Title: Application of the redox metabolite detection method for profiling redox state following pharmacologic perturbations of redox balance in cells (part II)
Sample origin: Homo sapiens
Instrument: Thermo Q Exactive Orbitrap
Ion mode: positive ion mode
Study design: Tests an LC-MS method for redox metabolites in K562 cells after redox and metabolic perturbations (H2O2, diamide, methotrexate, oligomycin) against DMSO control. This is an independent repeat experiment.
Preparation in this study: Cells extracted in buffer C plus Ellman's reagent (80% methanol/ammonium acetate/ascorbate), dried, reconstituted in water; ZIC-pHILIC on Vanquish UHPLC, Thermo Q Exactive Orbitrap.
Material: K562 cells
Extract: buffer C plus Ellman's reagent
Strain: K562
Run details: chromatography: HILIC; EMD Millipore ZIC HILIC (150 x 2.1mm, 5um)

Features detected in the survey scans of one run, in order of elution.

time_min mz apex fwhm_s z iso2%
13.57 212.105 9.8e4 17 - -
13.57 353.146 9.0e4 20 - -
13.57 191.102 8.5e4 17 - -
13.57 477.270 7.7e4 9 - -
13.57 305.018 7.1e4 33 - -
13.57 487.107 6.9e4 9 - -
13.57 337.181 6.9e4 11 - -
13.57 315.187 6.9e4 17 - -
13.57 206.055 6.8e4 22 - -
13.57 207.092 5.9e4 9 - -
13.57 131.162 5.3e4 26 - -
13.57 479.122 5.1e4 11 - -
13.57 415.210 4.8e4 9 - -
13.60 218.186 5.6e5 59 1 -
13.60 137.103 5.4e5 17 - -
13.60 399.144 3.1e5 42 - -
13.60 148.110 2.3e5 17 - -
13.60 147.106 2.1e5 17 - -
13.60 112.076 8.8e4 13 - -
13.60 154.123 8.7e4 13 - -
13.60 130.142 8.4e4 52 - -
13.60 130.091 8.1e4 11 - -
13.60 189.081 8.1e4 20 - -
13.60 304.247 7.1e4 28 - -
13.60 127.061 6.8e4 50 - -
13.60 413.163 6.7e4 15 - -
13.60 238.180 6.3e4 124 - -
13.60 340.189 5.5e4 9 - -
13.60 357.252 4.7e4 15 - -
13.64 366.040 3.5e5 15 - -
13.64 468.182 3.4e5 13 - -
13.64 226.086 1.8e5 28 - -
13.64 714.724 1.6e5 11 - -
13.64 149.117 1.6e5 24 - -
13.64 512.146 1.0e5 13 - -
13.64 687.108 8.8e4 9 - -
13.64 150.112 7.9e4 192 - -
13.64 400.243 7.8e4 74 - -
13.64 366.214 7.6e4 13 - -
13.64 149.059 5.4e4 13 - -
13.64 102.055 5.4e4 22 - -
13.64 74.060 5.3e4 20 - -
13.64 224.164 5.1e4 11 - -
13.64 258.109 5.1e4 17 - -
13.64 282.221 5.0e4 52 - -
13.64 125.096 4.9e4 24 - -
13.64 203.070 4.7e4 13 - -
13.64 139.112 4.7e4 28 - -
13.68 304.065 5.3e5 11 - -
13.68 130.050 4.9e5 308 - -
13.68 367.134 3.7e5 13 1 -
13.68 464.017 1.3e5 13 - -
13.68 276.071 1.3e5 13 - -
13.68 286.055 1.2e5 13 - -
13.68 137.066 1.2e5 13 - -
13.68 388.022 1.0e5 15 - -
13.68 203.183 9.0e4 196 - -
13.68 250.050 8.7e4 33 - -
13.68 267.112 8.3e4 24 - -
13.68 215.223 8.1e4 26 - -
13.68 360.032 7.6e4 11 - -
13.68 506.129 6.9e4 11 - -
13.68 258.060 6.2e4 11 - -
13.68 485.998 6.1e4 17 - -
13.68 213.094 5.8e4 61 - -
13.68 144.102 5.5e4 17 - -
13.68 113.107 5.1e4 15 - -
13.71 659.746 1.1e5 9 - -
13.71 212.085 7.1e4 22 - -
13.71 132.102 6.3e4 26 - -
13.71 266.078 5.4e4 17 - -
13.71 538.162 4.5e4 11 - -
13.75 220.133 7.1e4 70 - -
13.75 169.122 4.9e4 24 - -
13.75 86.060 4.7e4 22 - -
13.79 233.124 7.3e4 13 - -
13.79 236.998 5.5e4 15 - -
13.79 203.006 5.2e4 13 - -
13.79 621.817 5.0e4 11 - -
13.82 123.040 1.1e5 177 - -
13.82 218.984 8.3e4 13 - -
13.82 162.929 8.0e4 13 - -
13.82 257.152 6.3e4 17 - -
13.82 220.925 5.1e4 9 - -
13.82 217.950 5.0e4 13 - -
13.82 146.171 4.9e4 9 - -
13.82 358.232 4.4e4 9 - -
13.86 128.953 2.6e5 15 - -
13.86 164.930 1.9e5 17 - -
13.86 139.018 6.5e4 15 - -
13.86 202.921 5.1e4 9 - -
13.86 136.931 5.0e4 11 - -
13.86 172.169 4.9e4 17 - -
13.86 399.346 4.6e4 13 - -
13.86 132.077 4.5e4 22 - -
13.90 143.039 1.1e5 76 - -
13.90 186.912 6.2e4 11 - -
13.90 177.957 6.0e4 17 - -
13.90 266.966 5.8e4 15 - -
13.90 198.905 5.2e4 13 - -
13.93 180.086 5.9e4 17 - -
13.93 415.211 4.6e4 11 - -
13.97 317.059 2.7e5 11 - -
13.97 827.920 1.5e5 9 - -
13.97 241.064 1.1e5 11 - -
13.97 333.024 6.9e4 9 - -
14.00 175.179 2.2e5 13 - -
14.00 231.076 1.2e5 35 - -
14.00 198.097 8.4e4 24 - -
14.00 610.182 8.1e4 31 - -
14.00 513.153 7.5e4 9 - -
14.00 714.892 7.0e4 13 - -
14.00 684.199 6.0e4 13 - -
14.04 175.134 2.8e5 11 - -
14.04 175.101 2.3e5 9 - -
14.04 469.189 1.8e5 33 - -
14.04 665.281 1.7e5 30 - -
14.04 74.023 9.3e4 9 - -
14.04 180.074 9.3e4 9 - -
14.04 325.143 9.1e4 81 - -
14.04 117.074 7.9e4 24 - -
14.04 710.505 7.8e4 15 - -
14.04 87.079 5.6e4 11 - -
14.08 70.065 6.8e5 11 - -
14.08 387.210 4.9e5 30 - -
14.08 621.317 4.0e5 22 - -
14.08 175.058 3.7e5 11 - -
14.11 175.108 7.8e5 22 - -
14.11 175.180 6.0e5 22 - -
14.11 175.131 5.3e5 15 - -
14.11 175.103 2.2e5 22 - -
14.11 322.992 8.7e4 83 - -
14.15 545.324 1.0e6 19 1 -
14.15 697.452 8.9e5 15 1 -
14.15 719.434 8.6e5 15 1 -
14.15 219.108 8.3e5 19 - -
14.15 292.197 3.8e5 22 - -
14.15 179.090 3.2e5 37 - -
14.15 114.102 2.6e5 22 - -
14.15 368.195 2.1e5 24 - -
14.15 174.804 1.8e5 19 - -
14.15 735.400 1.7e5 17 - -
14.15 721.409 1.7e5 15 - -
14.15 621.191 1.6e5 11 - -
14.15 175.436 1.5e5 22 - -
14.15 839.389 1.3e5 22 - -
14.15 795.427 1.2e5 17 - -
14.15 87.079 8.8e4 17 - -
14.19 175.056 5.9e5 17 - -
14.19 567.306 5.4e5 22 1 -
14.19 157.108 5.3e5 22 - -
14.19 387.176 2.7e5 24 - -
14.19 817.409 2.2e5 17 - -
14.19 893.542 1.8e5 17 - -
14.19 741.415 1.7e5 22 - -
14.19 388.201 1.7e5 26 - -
14.19 871.561 1.5e5 13 1 -
14.19 72.081 1.5e5 22 - -
14.19 213.066 1.5e5 35 - -
14.19 112.087 1.4e5 17 - -
14.19 119.085 1.3e5 19 - -
14.19 73.063 1.2e5 30 - -
14.19 358.184 1.1e5 22 - -
14.19 175.371 1.0e5 11 - -
14.19 114.055 6.3e4 13 - -
14.22 70.065 8.0e5 15 - -
14.22 175.183 2.8e5 13 - -
14.22 175.092 2.4e5 6 - -
14.22 359.238 2.0e5 19 - -
14.22 373.187 1.3e5 28 - -
14.26 561.287 3.5e5 19 - -
14.26 643.300 2.2e5 26 - -
14.26 547.299 9.4e4 19 - -
14.26 138.102 9.0e4 133 - -
14.26 198.097 8.5e4 31 - -
14.26 742.418 7.6e4 9 - -
14.29 621.443 2.7e5 15 - -
14.29 175.134 2.6e5 22 - -
14.29 235.098 2.1e5 33 - -
14.29 213.075 1.6e5 35 - -
14.29 393.181 1.1e5 9 - -
14.29 328.011 1.0e5 282 - -
14.29 205.086 7.9e4 273 - -
14.29 645.274 7.3e4 9 - -
14.29 82.014 6.6e4 236 - -
14.29 381.220 6.4e4 9 - -
14.33 393.193 5.6e5 33 1 -
14.33 254.092 3.0e5 37 - -
14.33 252.997 1.3e5 118 - -
14.33 583.269 1.3e5 26 - -
14.37 491.171 1.7e5 35 - -
14.37 119.085 1.7e5 24 - -
14.37 415.176 1.6e5 15 - -
14.37 409.158 1.2e5 33 - -
14.37 175.140 9.4e4 9 - -
14.37 132.065 7.1e4 267 - -
14.37 311.042 7.0e4 17 - -
14.37 483.991 7.0e4 39 - -
14.37 408.188 6.8e4 11 - -
14.37 431.140 5.9e4 9 - -
14.37 485.154 5.4e4 11 - -
14.37 124.039 5.2e4 9 - -
14.37 125.090 5.2e4 184 - -
14.40 219.082 8.2e5 24 1 -
14.40 295.077 2.0e5 24 - -
14.40 238.114 2.0e5 37 - -
14.40 241.064 1.1e5 17 - -
14.40 513.153 1.0e5 13 - -
14.40 175.095 1.0e5 9 - -
14.40 266.966 6.6e4 11 - -
14.40 235.056 6.4e4 15 - -
14.40 132.102 6.1e4 129 - -
14.40 484.975 6.0e4 55 - -
14.40 131.162 5.3e4 50 - -
14.40 166.086 4.8e4 81 - -
14.40 98.984 4.8e4 269 - -
14.44 317.059 2.9e5 22 - -
14.44 175.145 1.7e5 13 - -
14.44 234.185 1.3e5 269 - -
14.44 259.075 1.0e5 15 - -
14.44 185.076 7.4e4 20 - -
14.44 538.163 7.0e4 90 - -
14.44 313.074 6.8e4 17 - -
14.44 238.180 6.1e4 114 - -
14.44 399.144 4.7e4 39 - -
14.44 355.006 4.7e4 20 - -
14.44 223.063 4.4e4 61 - -
14.47 828.088 1.9e5 7 - -
14.47 194.117 1.8e5 282 - -
14.47 252.163 1.3e5 22 - -
14.47 208.169 1.2e5 282 - -
14.47 339.041 1.1e5 17 - -
14.47 333.024 1.0e5 22 - -
14.47 220.133 8.0e4 50 - -
14.47 253.058 7.6e4 22 - -
14.47 122.096 7.5e4 158 - -
14.47 128.071 7.2e4 20 - -
14.47 139.123 7.1e4 271 - -
14.47 169.133 6.9e4 273 - -
14.47 163.075 6.1e4 271 - -
14.47 317.047 5.9e4 22 - -
14.47 127.061 5.9e4 55 - -
14.47 276.074 5.6e4 20 - -
14.47 325.046 5.4e4 20 - -
14.47 365.206 5.3e4 17 - -
14.47 172.097 4.9e4 210 - -
14.47 434.334 4.5e4 63 - -
14.51 175.113 5.5e5 13 - -
14.51 175.058 1.6e5 13 - -
14.51 147.162 1.2e5 321 - -
14.51 235.169 7.8e4 267 - -
14.51 827.920 7.1e4 17 - -
14.51 100.112 5.9e4 258 - -
14.51 357.282 4.5e4 35 - -
14.55 129.138 1.0e6 26 - -
14.55 175.129 1.8e5 11 - -
14.55 228.195 1.4e5 144 - -
14.55 241.154 1.1e5 271 - -
14.55 362.984 6.7e4 68 - -
14.55 146.159 6.1e4 39 - -
14.55 383.217 5.4e4 72 - -
14.58 175.128 3.4e5 20 - -
14.58 132.077 1.0e5 7 - -
14.58 203.183 9.5e4 225 - -
14.58 709.646 9.4e4 9 - -
14.58 257.152 6.9e4 13 - -
14.62 621.192 1.3e5 31 - -
14.62 147.076 9.7e4 39 - -
14.66 158.096 8.0e4 282 - -
14.66 828.421 6.8e4 9 - -
14.66 209.153 5.3e4 9 - -
14.66 136.931 5.2e4 131 - -
14.69 291.639 5.4e4 24 - -
14.77 86.060 5.7e4 92 - -
14.80 146.980 8.9e4 267 - -
14.80 177.039 8.4e4 247 - -
14.80 220.925 7.1e4 74 - -
14.84 244.190 9.3e4 215 - -
14.84 521.064 4.6e4 15 - -
14.88 198.905 9.3e4 236 - -
14.88 177.957 6.6e4 193 - -
14.91 277.198 6.3e5 532 - -
14.91 284.196 3.4e5 256 - -
14.91 139.018 8.2e4 247 - -
14.91 212.105 6.4e4 9 - -
14.91 709.647 6.0e4 22 - -
14.91 146.171 5.5e4 22 - -
14.91 621.818 5.2e4 15 - -
14.91 127.039 5.1e4 31 - -
14.91 100.039 4.7e4 31 - -
14.95 120.055 5.4e4 260 - -
15.02 262.906 1.0e5 129 - -
15.02 203.006 7.1e4 158 - -
15.06 142.948 4.0e5 245 - -
15.06 383.399 1.1e5 114 1 -
15.06 827.921 7.6e4 9 - -
15.06 284.888 4.6e4 55 - -
15.06 621.693 4.5e4 13 - -
15.09 148.060 5.6e4 188 - -
15.09 158.913 5.4e4 142 - -
15.13 164.930 2.9e5 250 - -
15.13 125.036 4.5e4 70 - -
15.20 266.966 5.3e4 99 - -
15.24 217.950 1.0e5 195 - -
15.24 146.159 5.5e4 70 - -
15.28 621.317 1.3e5 35 - -
15.28 239.932 7.3e4 129 - -
15.28 278.202 5.8e4 247 - -
15.28 201.972 5.3e4 85 - -
15.28 399.144 5.1e4 50 - -
15.31 828.254 5.6e4 20 - -
15.31 168.147 4.9e4 186 - -
15.35 153.051 4.6e4 33 - -
15.39 218.984 1.1e5 173 - -
15.39 220.887 5.6e4 48 - -
15.39 130.933 5.6e4 219 - -
15.39 250.188 5.4e4 90 - -
15.39 150.027 4.8e4 120 - -
15.42 129.138 1.0e6 44 - -
15.42 340.267 1.9e5 258 - -
15.42 150.112 7.4e4 258 - -
15.42 176.923 6.3e4 190 - -
15.42 212.105 6.2e4 9 - -
15.42 146.171 6.1e4 13 - -
15.46 621.568 9.4e4 50 - -
15.46 621.192 6.4e4 22 - -
15.61 430.000 2.0e5 22 - -
15.61 123.040 1.7e5 258 - -
15.61 330.008 8.4e4 282 - -
15.61 709.646 5.6e4 9 - -
15.61 827.920 5.0e4 11 - -
15.61 456.937 4.7e4 18 - -
15.68 191.164 1.1e5 276 - -
15.68 157.122 4.5e4 77 - -
15.72 257.153 5.4e4 44 - -
15.72 284.888 4.5e4 59 - -
15.75 367.004 6.4e4 39 - -
15.75 285.199 5.3e4 50 - -
15.86 238.898 7.6e4 188 - -
15.86 212.105 5.6e4 20 - -
15.86 146.171 5.0e4 35 - -
15.90 367.181 6.6e4 72 - -
15.97 621.191 6.4e4 24 2 -
15.97 828.086 6.2e4 22 - -
16.01 709.646 5.8e4 18 - -
16.01 710.506 4.7e4 7 - -
16.01 152.128 4.6e4 217 - -
16.19 212.084 5.4e4 24 - -
16.23 621.317 5.0e4 13 - -
16.26 120.972 4.5e4 57 - -
16.37 129.138 9.2e5 39 - -
16.37 621.567 7.3e4 11 - -
16.37 828.254 7.2e4 35 - -
16.37 146.159 4.8e4 9 - -
16.41 621.192 7.0e4 26 - -
16.48 151.096 9.9e4 263 - -
16.48 154.086 5.9e4 258 - -
16.48 291.639 5.5e4 90 - -
16.48 270.148 5.3e4 33 - -
16.48 352.259 5.1e4 28 - -
16.48 828.088 5.0e4 18 - -
16.48 212.105 4.7e4 15 - -
16.52 146.171 4.6e4 24 - -
16.55 131.162 4.5e4 103 - -
16.66 621.317 7.3e4 15 - -
16.66 212.085 5.2e4 28 - -
16.85 129.138 8.7e5 9 - -
16.88 313.175 9.6e4 276 - -
16.88 212.105 4.5e4 13 - -
16.92 128.070 6.5e4 245 - -
16.92 141.091 5.2e4 140 - -
16.92 215.973 5.2e4 68 - -
16.96 146.159 5.6e4 42 - -
16.96 291.639 5.4e4 15 - -
17.03 621.192 5.8e4 15 - -
17.07 358.233 4.4e4 44 - -
17.10 129.138 1.0e6 18 - -
17.10 158.165 8.9e5 116 1 -
17.10 710.219 9.2e4 77 - -
17.10 212.084 6.5e4 61 - -
17.10 146.159 6.0e4 26 - -
17.10 145.049 5.4e4 171 - -
17.10 376.891 5.4e4 210 - -
17.10 257.153 5.3e4 15 - -
17.10 212.104 4.9e4 18 - -
17.14 621.317 1.0e5 24 - -
17.17 828.088 7.2e4 15 - -
17.17 146.171 4.6e4 11 - -
17.25 129.138 1.0e6 7 - -
17.25 273.959 6.6e4 160 - -
17.25 164.067 5.0e4 210 - -
17.32 291.639 5.5e4 33 - -
17.32 146.160 4.6e4 13 - -
17.36 179.990 6.1e4 204 - -
17.36 215.973 5.3e4 79 - -
17.39 428.275 6.4e4 252 - -
17.39 459.190 5.5e4 50 - -
17.39 621.569 5.1e4 11 - -
17.43 621.192 5.4e4 22 - -
17.50 153.091 4.7e4 142 - -
